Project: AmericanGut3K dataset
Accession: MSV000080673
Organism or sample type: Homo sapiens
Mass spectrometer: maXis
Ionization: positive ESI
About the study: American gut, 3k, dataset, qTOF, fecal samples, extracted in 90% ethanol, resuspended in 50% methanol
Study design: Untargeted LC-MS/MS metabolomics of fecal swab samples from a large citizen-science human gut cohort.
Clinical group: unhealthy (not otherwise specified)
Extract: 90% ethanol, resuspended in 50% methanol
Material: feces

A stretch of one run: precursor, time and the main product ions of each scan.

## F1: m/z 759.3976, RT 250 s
strong (>30%): 270.1478 280.1334 303.1701 395.2322 759.3973
medium (5-30%): 211.1315 252.1388 268.1310 271.1535 281.1362 304.1743 342.1373 343.1670 345.1807 396.2327 405.2148 467.2146 468.2214 470.2601 595.3486 596.3473 757.3796

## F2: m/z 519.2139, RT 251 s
strong (>30%): 483.1924 501.2050 519.2149
medium (5-30%): 439.2034 455.1890 484.1945 502.2083
weak (<5%): 89.0580 161.1287 328.2302 339.1215 398.0883 412.1761 427.1330 428.2172 453.1343 456.2179 458.2977 501.1100 501.9989 503.2057 517.3086

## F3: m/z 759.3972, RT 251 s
strong (>30%): 270.1487 280.1342 303.1711 345.1793 395.2332 595.3445
medium (5-30%): 185.1003 210.1282 252.1362 268.1271 269.1355 285.1548 296.1254 304.1819 342.1318 344.1751 405.2234 470.2620 593.3366 596.3515 614.2770 756.3464

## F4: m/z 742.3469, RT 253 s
strong (>30%): 450.1676 740.3329 742.3441
medium (5-30%): 148.0722 271.1440 275.1740 288.8507 293.1836 309.0872 311.1012 327.0995 329.1132 412.1966 428.4449 432.1551 451.1607 455.2029 484.2091 543.2169 544.2411 597.2319 724.3610

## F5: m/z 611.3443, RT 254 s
strong (>30%): 150.0904 168.1011 293.1863 611.3477
medium (5-30%): 118.0817 133.0804 145.1015 166.0790 169.1087 178.0994 215.0778 275.1820 276.1746 294.1887 367.2061 373.0491 466.2480 516.8094 551.2265 551.5764 569.1024 609.3282

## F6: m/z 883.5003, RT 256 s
strong (>30%): 633.3343 881.4788 883.4974
medium (5-30%): 166.2175 175.1146 343.1685 344.1600 377.2032 390.2184 418.0731 502.2853 508.2427 509.2465 515.2955 561.3040 631.3119 634.3294 635.3309 642.3921 686.3915 759.4285 760.4312

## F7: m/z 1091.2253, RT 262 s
strong (>30%): 546.1146
medium (5-30%): 510.0918 511.0950 528.1053 529.1017 547.1177 548.1188
weak (<5%): 492.0879

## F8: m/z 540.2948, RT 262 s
strong (>30%): 323.2396 351.2265 353.2411 369.2450 540.2989
medium (5-30%): 161.1353 208.1471 209.1300 211.1453 227.1346 243.1407 275.0817 291.1783 352.1064 353.0801 354.0823 368.0995 380.0982 492.0842 510.0931 524.3101 528.1008

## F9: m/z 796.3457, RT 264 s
strong (>30%): 796.3483
medium (5-30%): 119.0819 133.0839 178.0528 193.1056 263.1896 323.1269 383.2062 403.1045 439.9045 448.1395 509.2697 540.8289 653.6739 724.2961 742.3303 761.3271 778.3278 779.3384 792.4120 794.3070 794.3749

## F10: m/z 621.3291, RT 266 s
strong (>30%): 464.2208 465.2210 540.0029 589.3055 590.3077
medium (5-30%): 197.1087 245.9332 267.9436 269.9423 287.9463 299.1430 329.9549 346.1947 351.9633 393.9669 413.9785 455.9891 466.2235 475.9875 477.9949 495.2356 591.3057

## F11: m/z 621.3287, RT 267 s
strong (>30%): 299.1375 346.1920 464.2206 465.2182 540.0072 587.2830 589.3031 590.3035
medium (5-30%): 269.9334 289.9433 301.1585 331.9562 333.1819 348.2045 413.9783 455.9886 466.2245 477.9870 494.2287 495.2241 558.0165 588.2979

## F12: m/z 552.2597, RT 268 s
strong (>30%): 153.0413 524.2639
medium (5-30%): 135.0292 136.0384 154.0382 198.0532 226.1242 277.1410 391.1630 401.2360 489.2406 502.0623 506.2223 506.2566 507.2520 525.1929 525.2656 526.2791 531.1031 535.2548 549.3723 552.2573
